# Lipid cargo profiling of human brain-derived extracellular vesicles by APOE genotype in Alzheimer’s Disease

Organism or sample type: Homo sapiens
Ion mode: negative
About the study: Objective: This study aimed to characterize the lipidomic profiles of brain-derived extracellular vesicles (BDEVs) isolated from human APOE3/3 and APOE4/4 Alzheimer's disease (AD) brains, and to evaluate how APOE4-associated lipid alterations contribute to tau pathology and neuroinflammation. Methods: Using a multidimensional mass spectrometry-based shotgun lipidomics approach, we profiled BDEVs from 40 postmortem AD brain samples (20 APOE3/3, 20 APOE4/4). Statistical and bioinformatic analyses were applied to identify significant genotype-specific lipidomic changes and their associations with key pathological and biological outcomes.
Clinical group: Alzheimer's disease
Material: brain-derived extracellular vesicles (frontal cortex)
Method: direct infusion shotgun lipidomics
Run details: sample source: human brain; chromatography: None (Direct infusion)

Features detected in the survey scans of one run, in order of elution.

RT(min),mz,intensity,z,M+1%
3.47,804.518,8.4e4,-,-
3.47,863.614,8.2e4,-,-
3.47,798.531,7.7e4,-,-
3.47,574.958,7.6e4,-,-
3.47,723.982,7.2e4,-,-
3.47,902.937,7.0e4,-,-
3.47,804.956,7.0e4,-,-
3.47,594.342,6.3e4,-,-
3.47,754.577,6.3e4,-,-
3.47,875.614,6.3e4,-,-
3.47,677.450,6.1e4,-,-
3.47,942.425,6.1e4,-,-
3.47,694.476,6.0e4,-,-
3.48,796.563,6.4e4,-,-
3.48,809.435,4.6e4,-,-
3.48,740.943,3.7e4,-,-
3.49,700.941,3.6e4,-,-
3.51,765.527,4.4e4,-,-
3.51,728.525,4.2e4,-,-
3.52,643.556,4.8e4,-,-
3.53,601.954,3.4e4,-,-
3.53,850.931,3.0e4,-,-
3.53,756.519,2.7e4,-,-
3.54,767.939,5.1e4,-,-
3.54,558.333,4.8e4,-,-
3.54,959.871,4.1e4,-,-
3.54,594.342,4.1e4,-,-
3.54,723.480,4.0e4,-,-
3.54,659.521,3.8e4,-,-
3.54,984.828,3.5e4,-,-
3.54,800.510,3.4e4,-,-
3.55,708.939,5.3e4,-,-
3.55,761.903,4.3e4,-,-
3.55,569.443,3.2e4,-,-
3.58,650.944,3.1e4,-,-
3.58,695.910,3.0e4,-,-
3.64,680.958,7.9e4,-,-
3.64,800.510,6.9e4,-,-
3.64,949.531,5.7e4,-,-
3.65,882.514,8.9e4,-,-
3.65,844.536,8.8e4,-,-
3.65,795.520,8.5e4,-,-
3.65,784.513,8.2e4,-,-
3.65,832.516,8.0e4,-,-
3.65,803.529,7.6e4,1,74
3.65,808.513,7.5e4,-,-
3.65,850.525,7.3e4,-,-
3.65,973.785,7.0e4,-,-
3.65,619.918,6.9e4,-,-
3.65,723.498,6.9e4,-,-
3.65,875.614,6.7e4,-,-
3.65,919.675,6.3e4,-,-
3.65,916.522,6.1e4,-,-
3.65,900.528,6.0e4,-,-
3.65,594.342,5.7e4,-,-
3.65,587.319,5.3e4,-,-
3.65,861.663,7.8e4,-,-
3.65,736.506,7.6e4,-,-
3.65,902.937,6.3e4,-,-
3.65,832.645,6.2e4,-,-
3.65,903.610,5.0e4,-,-
3.65,856.536,5.0e4,-,-
3.65,851.640,4.6e4,-,-
3.65,860.437,4.2e4,-,-
3.65,843.633,4.2e4,-,-
3.65,788.977,4.0e4,-,-
3.66,780.953,5.9e4,-,-
3.66,890.934,5.7e4,-,-
3.66,808.528,4.7e4,-,-
3.66,856.932,4.7e4,-,-
3.67,762.507,8.7e4,-,-
3.67,631.489,8.3e4,-,-
3.67,746.514,7.1e4,-,-
3.67,807.552,7.1e4,-,-
3.67,798.565,6.8e4,-,-
3.67,765.529,6.6e4,-,-
3.67,819.520,6.5e4,-,-
3.67,842.549,6.5e4,-,-
3.67,827.521,6.1e4,-,-
3.67,847.664,5.5e4,-,-
3.67,627.477,5.5e4,-,-
3.67,860.595,5.3e4,-,-
3.67,582.438,5.1e4,-,-
3.67,742.498,5.1e4,-,-
3.67,854.521,4.7e4,-,-
3.67,592.363,4.4e4,-,-
3.67,909.874,3.8e4,-,-
3.68,959.871,5.9e4,-,-
3.68,976.872,5.1e4,-,-
3.68,770.938,5.0e4,-,-
3.68,658.573,4.9e4,-,-
3.68,878.668,4.5e4,-,-
3.70,875.659,8.5e4,-,-
3.70,634.949,3.9e4,-,-
3.72,860.675,6.2e4,-,-
3.73,792.555,9.4e4,-,-
3.73,865.576,7.2e4,-,-
3.73,798.532,6.4e4,-,-
3.73,686.605,5.4e4,-,-
3.73,836.620,5.2e4,-,-
3.73,812.509,5.0e4,-,-
3.73,909.428,4.9e4,-,-
3.73,630.208,4.7e4,-,-
3.73,754.577,4.4e4,-,-
3.73,614.529,4.2e4,-,-
3.74,851.565,5.2e4,-,-
3.74,736.405,4.4e4,-,-
3.74,903.610,4.3e4,-,-
3.74,856.500,4.1e4,-,-
3.79,659.521,5.1e4,-,-
3.81,738.505,8.7e4,-,-
3.81,924.928,6.4e4,-,-
3.81,959.425,5.8e4,-,-
3.81,845.539,5.0e4,-,-
3.81,592.363,4.1e4,-,-
3.82,850.525,9.1e4,-,-
3.82,660.450,7.9e4,-,-
3.82,791.938,7.7e4,-,-
3.82,901.547,7.3e4,-,-
3.82,737.495,6.6e4,-,-
3.82,608.321,6.3e4,-,-
3.82,577.264,6.2e4,-,-
3.82,976.931,6.1e4,-,-
3.82,556.305,5.9e4,-,-
3.82,743.488,5.7e4,-,-
3.82,723.480,5.4e4,-,-
3.82,711.480,5.3e4,-,-
3.82,700.486,5.2e4,-,-
3.82,656.512,4.5e4,-,-
3.83,610.452,9.3e4,-,-
3.83,834.951,9.3e4,-,-
3.83,770.954,9.2e4,-,-
3.83,837.584,9.1e4,-,-
3.83,764.523,8.8e4,-,-
3.83,915.645,8.6e4,-,-
3.83,853.848,8.4e4,-,-
3.83,926.429,8.4e4,-,-
3.83,627.533,8.4e4,-,-
3.83,624.955,8.0e4,-,-
3.83,658.239,8.0e4,-,-
3.83,901.629,8.0e4,-,-
3.83,769.504,7.6e4,-,-
3.83,778.540,7.5e4,-,-
3.83,843.597,7.4e4,-,-
3.83,710.447,7.4e4,-,-
3.83,760.443,7.3e4,-,-
3.83,717.943,7.1e4,-,-
3.83,634.949,6.8e4,-,-
3.83,641.949,6.7e4,-,-
3.83,807.552,6.7e4,-,-
3.83,943.430,6.5e4,-,-
3.83,617.948,6.4e4,-,-
3.83,562.315,6.4e4,-,-
3.83,603.477,6.2e4,-,-
3.83,954.844,6.1e4,-,-
3.83,804.956,5.9e4,-,-
3.83,621.290,5.5e4,-,-
3.83,651.477,5.3e4,-,-
3.83,788.976,4.5e4,-,-
3.84,748.502,8.8e4,-,-
3.84,723.498,8.6e4,-,-
3.84,739.510,8.2e4,-,-
3.84,581.295,6.4e4,-,-
3.84,763.527,5.8e4,-,-
3.84,722.512,5.3e4,-,-
3.84,773.554,4.9e4,-,-
3.84,847.664,4.7e4,-,-
3.84,698.605,4.7e4,-,-
3.86,794.568,5.8e4,-,-
3.86,868.535,5.0e4,-,-
3.86,742.498,3.6e4,-,-
3.86,822.634,3.6e4,-,-
3.87,600.430,3.8e4,-,-
3.87,630.208,3.3e4,-,-
3.88,577.264,2.7e4,-,-
3.89,793.559,2.5e4,-,-
3.93,772.523,8.9e4,-,-
3.93,809.938,8.6e4,-,-
3.93,619.919,7.7e4,-,-
3.93,699.480,7.3e4,-,-
3.93,751.530,6.7e4,-,-
3.93,651.477,6.7e4,-,-
3.93,808.933,6.4e4,-,-
3.93,610.452,5.8e4,-,-
3.93,631.509,4.6e4,-,-
3.93,660.955,3.7e4,-,-
3.94,740.539,2.9e4,-,-
3.96,902.937,4.9e4,-,-
3.97,860.675,4.5e4,-,-
